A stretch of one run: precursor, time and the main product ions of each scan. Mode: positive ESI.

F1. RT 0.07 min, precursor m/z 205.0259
- 192.9966 7
- 184.9711 16
- 181.0143 11
- 174.9860 43
- 163.0043 23
- 156.9754 19
- 144.9925 17
- 138.9659 12
- 135.0084 31
- 120.9821 7
- 116.9974 25
- 102.9714 21
- 98.9872 32
- 84.9606 100

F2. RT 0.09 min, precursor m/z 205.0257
- 184.9722 24
- 181.0134 15
- 174.9863 60
- 163.0034 31
- 156.9742 26
- 153.0188 9
- 144.9929 26
- 138.9634 7
- 135.0079 19
- 120.9789 12
- 116.9982 34
- 102.9707 31
- 98.9873 67
- 84.9604 100

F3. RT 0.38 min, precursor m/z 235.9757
- 216.9417 100
- 198.9297 54
- 193.9577 27
- 191.9422 27
- 174.9905 29
- 168.9767 22

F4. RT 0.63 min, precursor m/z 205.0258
- 184.9710 20
- 181.0153 11
- 174.9859 63
- 163.0029 32
- 158.9917 9
- 156.9747 13
- 153.0188 8
- 144.9937 29
- 138.9640 10
- 135.0096 30
- 116.9979 42
- 102.9718 20
- 98.9861 65
- 84.9599 100

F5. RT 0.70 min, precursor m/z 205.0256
- 184.9708 17
- 174.9860 39
- 163.0032 18
- 158.9921 8
- 156.9778 10
- 153.0184 6
- 144.9931 11
- 138.9650 9
- 135.0085 25
- 120.9821 8
- 116.9976 19
- 102.9706 19
- 98.9872 44
- 84.9601 100

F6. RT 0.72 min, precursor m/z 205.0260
- 200.9503 6
- 184.9730 17
- 181.0137 8
- 174.9862 38
- 163.0060 21
- 156.9756 17
- 153.0183 9
- 144.9936 21
- 135.0088 21
- 120.9825 7
- 116.9975 28
- 102.9721 14
- 98.9874 38
- 84.9602 100

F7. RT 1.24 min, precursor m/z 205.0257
- 184.9711 15
- 174.9863 51
- 163.0044 26
- 158.9896 7
- 156.9767 16
- 144.9930 18
- 138.9641 9
- 135.0089 25
- 122.9697 7
- 120.9821 7
- 116.9977 26
- 102.9714 16
- 98.9874 37
- 84.9601 100

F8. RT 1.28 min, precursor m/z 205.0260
- 197.0163 7
- 184.9705 30
- 181.0140 12
- 174.9864 45
- 163.0038 26
- 156.9745 15
- 153.0202 7
- 144.9943 28
- 135.0090 15
- 116.9979 26
- 105.0357 6
- 102.9715 22
- 98.9868 42
- 84.9601 100

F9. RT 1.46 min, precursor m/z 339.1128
- 337.1077 58
- 329.8864 9
- 308.9097 10
- 299.9050 14
- 290.8954 9
- 276.9748 32
- 267.9193 7
- 260.9612 11
- 260.9165 6
- 259.9611 11
- 258.9647 100
- 252.9124 9
- 233.9697 11
- 198.9981 14

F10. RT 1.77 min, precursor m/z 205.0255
- 184.9703 17
- 181.0107 8
- 174.9857 47
- 163.0034 25
- 156.9759 23
- 153.0198 8
- 144.9922 13
- 138.9632 8
- 135.0082 24
- 120.9822 8
- 116.9981 28
- 102.9706 18
- 98.9879 60
- 84.9606 100

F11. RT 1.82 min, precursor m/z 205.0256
- 184.9701 16
- 181.0148 13
- 174.9867 45
- 166.9542 6
- 163.0052 25
- 156.9782 13
- 153.0184 12
- 144.9940 18
- 138.9636 12
- 135.0061 13
- 116.9982 37
- 102.9724 25
- 98.9867 56
- 84.9608 100

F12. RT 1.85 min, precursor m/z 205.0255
- 184.9703 15
- 181.0146 13
- 174.9862 51
- 163.0040 20
- 156.9751 13
- 153.0187 7
- 144.9933 18
- 135.0079 8
- 120.9838 7
- 116.9978 29
- 105.0357 5
- 102.9706 17
- 98.9876 33
- 84.9598 100

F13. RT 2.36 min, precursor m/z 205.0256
- 184.9704 15
- 181.0145 12
- 174.9858 56
- 163.0055 21
- 156.9752 20
- 153.0215 8
- 144.9933 15
- 138.9639 9
- 135.0086 29
- 120.9532 7
- 116.9973 23
- 102.9713 16
- 98.9874 52
- 84.9600 100

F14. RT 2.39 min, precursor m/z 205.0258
- 184.9690 16
- 181.0137 11
- 174.9861 44
- 163.0052 16
- 156.9741 16
- 153.0217 10
- 144.9930 20
- 138.9655 9
- 135.0102 18
- 120.9816 7
- 116.9989 23
- 102.9704 25
- 98.9876 42
- 84.9605 100

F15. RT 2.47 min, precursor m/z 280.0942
- 236.9515 5
- 213.1147 20
- 205.0470 9
- 204.0458 67
- 186.0347 18
- 157.0152 6
- 156.0126 60
- 125.0909 9
- 125.0737 6
- 124.0879 100
- 122.0721 6
- 110.0602 6
- 108.0450 55
- 92.0498 31

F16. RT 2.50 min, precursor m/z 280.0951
- 213.1146 17
- 205.0475 6
- 204.0449 56
- 186.0343 14
- 156.0124 46
- 125.0904 8
- 124.0877 100
- 122.0721 8
- 110.0609 6
- 109.0481 4
- 108.0450 59
- 95.0609 5
- 93.0547 5
- 92.0499 38

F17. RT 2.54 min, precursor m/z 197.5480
- 194.9902 13
- 192.9853 8
- 182.0237 10
- 180.0455 32
- 176.9817 26
- 175.9838 6
- 174.9842 100
- 170.9635 7
- 158.9719 9
- 156.9744 25
- 138.9646 19
- 125.0015 8
- 108.0455 18
- 92.0499 11

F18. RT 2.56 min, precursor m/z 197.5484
- 194.9908 11
- 182.0238 13
- 180.0455 40
- 176.9830 44
- 174.9844 100
- 158.9726 7
- 156.9729 25
- 156.0129 9
- 138.9625 13
- 125.0038 10
- 108.0457 21
- 106.9921 8
- 93.0570 16
- 92.0500 8

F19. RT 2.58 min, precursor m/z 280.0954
- 213.1148 19
- 205.0472 6
- 204.0450 58
- 186.0345 15
- 157.0152 4
- 156.0125 48
- 125.0902 9
- 124.0876 100
- 122.0719 8
- 110.0606 6
- 109.0482 5
- 108.0450 60
- 95.0612 5
- 92.0501 37

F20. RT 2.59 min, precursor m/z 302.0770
- 302.0785 100
- 279.0899 34
- 269.9173 20
- 266.9536 54
- 263.9057 20
- 260.9186 18
- 248.9443 46
- 234.9613 16
- 230.9320 47
- 226.0280 44
- 146.0680 30
- 145.0627 51
- 93.0577 15

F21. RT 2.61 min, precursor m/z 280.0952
- 213.1150 18
- 205.0471 5
- 204.0451 57
- 186.0346 16
- 157.0154 4
- 156.0126 46
- 125.0901 8
- 124.0877 100
- 122.0719 8
- 110.0605 6
- 109.0484 5
- 108.0450 60
- 95.0610 4
- 92.0500 37

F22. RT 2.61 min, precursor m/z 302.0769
- 302.0775 100
- 269.9210 17
- 266.9543 39
- 248.9435 38
- 230.9311 43
- 226.0266 39
- 212.9206 36
- 204.0431 30
- 194.9087 18
- 146.0667 25
- 145.0594 71

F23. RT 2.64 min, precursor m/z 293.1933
- 276.9714 17
- 258.9659 78
- 250.9436 13
- 233.9699 49
- 203.1126 13
- 202.1095 100
- 194.9485 13
- 145.0499 69
- 128.1078 16
- 123.1164 42
- 102.0917 73
- 101.0238 12
- 84.0817 17
- 81.0692 14

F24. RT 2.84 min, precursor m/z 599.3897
- 599.3906 100
- 499.3008 15
- 385.2693 11
- 324.2143 5
- 302.1985 13
- 299.2046 9
- 298.2028 46
- 285.1811 11
- 245.1509 9
- 217.1277 16
- 216.1238 73
- 184.1705 48
- 159.0661 8
- 123.1190 9

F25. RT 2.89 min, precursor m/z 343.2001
- 290.9003 13
- 270.9260 9
- 269.9259 6
- 252.9156 9
- 243.1484 8
- 232.9288 8
- 228.1237 6
- 203.1115 9
- 202.1088 100
- 163.0772 18
- 145.0499 31
- 123.1177 28
- 105.0347 15
- 81.0700 10

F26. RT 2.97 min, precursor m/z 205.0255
- 197.0135 7
- 184.9707 12
- 181.0146 7
- 174.9858 42
- 172.9714 6
- 163.0010 21
- 156.9746 13
- 144.9924 20
- 135.0071 22
- 122.9677 7
- 116.9973 21
- 102.9712 24
- 98.9877 39
- 84.9607 100

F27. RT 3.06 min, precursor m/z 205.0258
- 184.9684 21
- 181.0141 10
- 174.9854 52
- 163.0039 21
- 156.9757 34
- 153.0186 8
- 144.9931 26
- 138.9631 16
- 135.0080 19
- 120.9826 10
- 116.9977 21
- 102.9711 26
- 98.9867 40
- 84.9608 100

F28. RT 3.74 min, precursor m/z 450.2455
- 450.2467 100
- 447.7423 8
- 447.2339 20
- 339.8951 6

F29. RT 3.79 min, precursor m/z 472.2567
- 472.2574 100
- 469.7541 13
- 469.2490 9
- 428.8426 5
- 367.8691 5
- 357.8701 5
- 272.1858 5
- 133.0866 6
- 89.0618 5

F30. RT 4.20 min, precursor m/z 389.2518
- 389.2523 100
- 387.2390 5
- 370.8813 8
- 364.9121 8
- 346.8999 6
- 336.9164 8
- 318.9093 8
- 163.0047 4

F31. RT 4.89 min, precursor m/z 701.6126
- 644.0092 100
- 232.1309 15
- 221.1395 19
- 210.1171 16
- 191.7714 12
- 188.1050 22
- 177.1136 46
- 166.0920 46
- 146.0949 16
- 144.0785 48
- 133.0859 82
- 124.0814 24
- 89.0603 68
- 87.0462 14

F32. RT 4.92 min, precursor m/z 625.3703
- 623.0320 25
- 622.0289 100
- 558.0154 4
- 541.0092 2
- 540.0060 10
- 477.9898 4
- 475.9933 3
- 393.9710 2
- 133.0863 3

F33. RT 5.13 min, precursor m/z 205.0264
- 200.9450 5
- 184.9714 7
- 181.0113 10
- 174.9855 22
- 163.0041 22
- 153.0199 9
- 144.9948 23
- 138.9909 6
- 138.9644 10
- 135.0080 14
- 116.9989 23
- 102.9705 25
- 98.9872 33
- 84.9607 100

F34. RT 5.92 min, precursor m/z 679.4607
- 679.4590 100
- 365.1309 2

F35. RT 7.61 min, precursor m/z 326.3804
- 326.3810 100
- 186.2239 31

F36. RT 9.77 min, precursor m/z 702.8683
- 644.0062 13
- 430.9116 10
- 362.9286 12
- 294.9388 4
- 226.9538 100
- 216.9248 4
- 158.9650 21
- 90.9769 7

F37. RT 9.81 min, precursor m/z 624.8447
- 623.0325 18
- 622.0295 100
- 558.0172 3
- 540.0059 13
- 477.9884 3
- 455.9913 2
- 226.9527 7
- 216.9244 3
- 158.9664 2

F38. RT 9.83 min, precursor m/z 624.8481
- 623.0316 17
- 622.0298 100
- 558.0154 4
- 540.0070 11
- 477.9901 4
- 475.9917 2
- 455.9879 2
- 226.9529 6
- 158.9652 3

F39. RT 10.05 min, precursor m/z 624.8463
- 623.0331 15
- 622.0294 100
- 558.0120 4
- 540.0065 12
- 477.9867 4
- 455.9886 2
- 393.9714 2
- 226.9527 8
- 218.9209 2
- 216.9235 5
- 158.9662 4

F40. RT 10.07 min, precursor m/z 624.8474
- 623.0314 15
- 622.0293 100
- 558.0166 3
- 540.0054 9
- 477.9911 4
- 475.9953 2
- 455.9854 2
- 415.9701 2
- 413.9771 2
- 226.9534 10
- 218.9213 3
- 216.9238 5
- 158.9651 5
- 90.9773 3

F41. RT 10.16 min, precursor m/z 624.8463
- 623.0325 19
- 622.0294 100
- 621.4260 2
- 558.0217 3
- 540.0073 11
- 477.9911 4
- 475.9921 3
- 455.9878 2
- 352.8983 2
- 226.9521 15
- 218.9203 4
- 216.9234 8
- 158.9654 6

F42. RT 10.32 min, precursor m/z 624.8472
- 623.0323 16
- 622.0283 100
- 621.4164 3
- 558.0131 3
- 540.0053 11
- 477.9911 4
- 475.9990 3
- 455.9854 3
- 393.9737 3
- 226.9521 15
- 218.9200 3
- 216.9226 10
- 158.9655 5
- 90.9771 3

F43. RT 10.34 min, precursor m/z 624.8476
- 623.0297 20
- 622.0298 100
- 558.0182 4
- 540.0090 10
- 477.9924 3
- 475.9882 3
- 393.9720 3
- 226.9537 19
- 218.9221 5
- 216.9238 10
- 158.9654 6
- 90.9765 3

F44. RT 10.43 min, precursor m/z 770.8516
- 498.9002 5
- 430.9171 13
- 362.9265 17
- 294.9417 7
- 265.9649 8
- 227.9549 7
- 226.9521 100
- 218.9245 4
- 216.9222 5
- 158.9665 15
- 90.9782 6

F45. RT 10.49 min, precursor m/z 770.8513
- 498.9077 4
- 430.9136 11
- 362.9276 23
- 294.9442 8
- 265.9639 6
- 255.9305 3
- 227.9565 4
- 226.9524 100
- 216.9250 6
- 158.9641 17
- 90.9768 5

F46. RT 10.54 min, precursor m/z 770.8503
- 498.9071 3
- 430.9123 15
- 362.9263 23
- 294.9397 10
- 265.9697 5
- 226.9530 100
- 216.9241 5
- 158.9641 17
- 90.9774 5

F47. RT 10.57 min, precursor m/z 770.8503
- 498.8995 4
- 430.9158 23
- 362.9245 18
- 294.9369 8
- 265.9615 4
- 227.9575 3
- 226.9523 100
- 226.9057 4
- 218.9210 3
- 216.9235 5
- 158.9653 21
- 90.9784 4

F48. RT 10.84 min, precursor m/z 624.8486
- 623.0320 19
- 622.0298 100
- 558.0190 3
- 540.0068 11
- 477.9892 5
- 455.9843 3
- 393.9716 3
- 352.8992 4
- 265.9610 3
- 226.9529 28
- 218.9197 6
- 216.9239 20
- 158.9659 13
- 90.9776 4

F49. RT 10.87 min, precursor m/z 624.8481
- 623.0333 16
- 622.0295 100
- 558.0193 4
- 540.0084 8
- 477.9837 3
- 475.9926 3
- 455.9883 2
- 393.9737 2
- 352.8982 3
- 226.9535 28
- 218.9232 5
- 216.9239 13
- 158.9661 13
- 90.9772 6

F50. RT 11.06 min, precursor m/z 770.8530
- 430.9165 14
- 362.9290 24
- 294.9390 9
- 227.9540 5
- 226.9530 100
- 216.9240 2
- 158.9664 19
- 129.9884 2
- 90.9775 4

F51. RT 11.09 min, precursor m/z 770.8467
- 498.8981 2
- 430.9132 14
- 362.9254 25
- 294.9400 8
- 265.9647 4
- 227.9548 4
- 226.9528 100
- 158.9653 18
- 90.9775 4

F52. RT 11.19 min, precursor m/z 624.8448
- 623.0300 17
- 622.0278 100
- 621.9404 4
- 558.0193 5
- 541.0114 3
- 540.0047 11
- 477.9922 5
- 352.9018 3
- 226.9540 33
- 218.9193 4
- 216.9244 19
- 158.9656 14
- 129.9873 3
- 90.9771 4

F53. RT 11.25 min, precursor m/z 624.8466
- 623.0295 20
- 622.0284 100
- 558.0189 4
- 540.0063 9
- 477.9909 4
- 415.9691 2
- 393.9717 3
- 352.8983 4
- 226.9528 29
- 218.9219 6
- 216.9237 16
- 158.9657 17
- 129.9909 3
- 90.9764 4

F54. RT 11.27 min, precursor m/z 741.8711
- 430.9174 10
- 401.9405 12
- 362.9254 13
- 333.9529 6
- 294.9428 5
- 265.9637 97
- 227.9541 5
- 226.9532 100
- 216.9217 6
- 200.9549 7
- 197.9757 8
- 158.9663 28
- 129.9901 14
- 90.9782 8

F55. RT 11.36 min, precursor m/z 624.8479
- 623.0334 14
- 622.0286 100
- 558.0210 4
- 540.0053 9
- 477.9893 5
- 455.9908 3
- 413.9783 3
- 352.8991 3
- 265.9624 2
- 226.9525 25
- 218.9206 3
- 216.9245 15
- 158.9649 17
- 90.9780 6

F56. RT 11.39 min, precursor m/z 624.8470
- 623.0318 14
- 622.0291 100
- 558.0052 2
- 540.0073 7
- 477.9922 4
- 413.9718 3
- 352.8971 3
- 265.9653 3
- 226.9527 30
- 218.9213 3
- 216.9233 16
- 158.9648 11
- 90.9768 7

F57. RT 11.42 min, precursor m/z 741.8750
- 469.9274 10
- 430.9097 9
- 401.9384 10
- 362.9248 16
- 333.9497 5
- 266.9707 8
- 265.9638 100
- 226.9527 82
- 200.9525 6
- 197.9773 11
- 158.9659 26
- 135.0006 6
- 129.9884 26

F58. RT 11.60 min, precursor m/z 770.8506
- 498.9014 3
- 430.9147 17
- 362.9268 28
- 294.9412 9
- 265.9639 2
- 227.9560 6
- 226.9526 100
- 158.9645 15
- 90.9769 5

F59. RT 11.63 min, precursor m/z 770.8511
- 498.9045 3
- 430.9136 13
- 362.9282 21
- 294.9409 5
- 265.9626 3
- 227.9571 6
- 226.9530 100
- 158.9657 15
- 90.9776 4

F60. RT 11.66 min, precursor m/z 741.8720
- 469.9229 6
- 430.9184 4
- 420.8871 5
- 401.9359 14
- 362.9282 14
- 294.9413 7
- 265.9636 100
- 227.9588 6
- 226.9525 95
- 197.9755 6
- 158.9643 20
- 129.9883 22
- 120.9901 5
- 90.9753 13

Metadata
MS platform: impact
Study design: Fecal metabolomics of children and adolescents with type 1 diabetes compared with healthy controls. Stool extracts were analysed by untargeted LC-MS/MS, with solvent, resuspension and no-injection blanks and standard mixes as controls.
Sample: run type: blank; method: C18 reverse phase, positive ESI, Bruker Maxis Impact
Study: SEED Grants - - Fecal
Tags: GNPS, SEED Grants, Metabolomics, Fecal
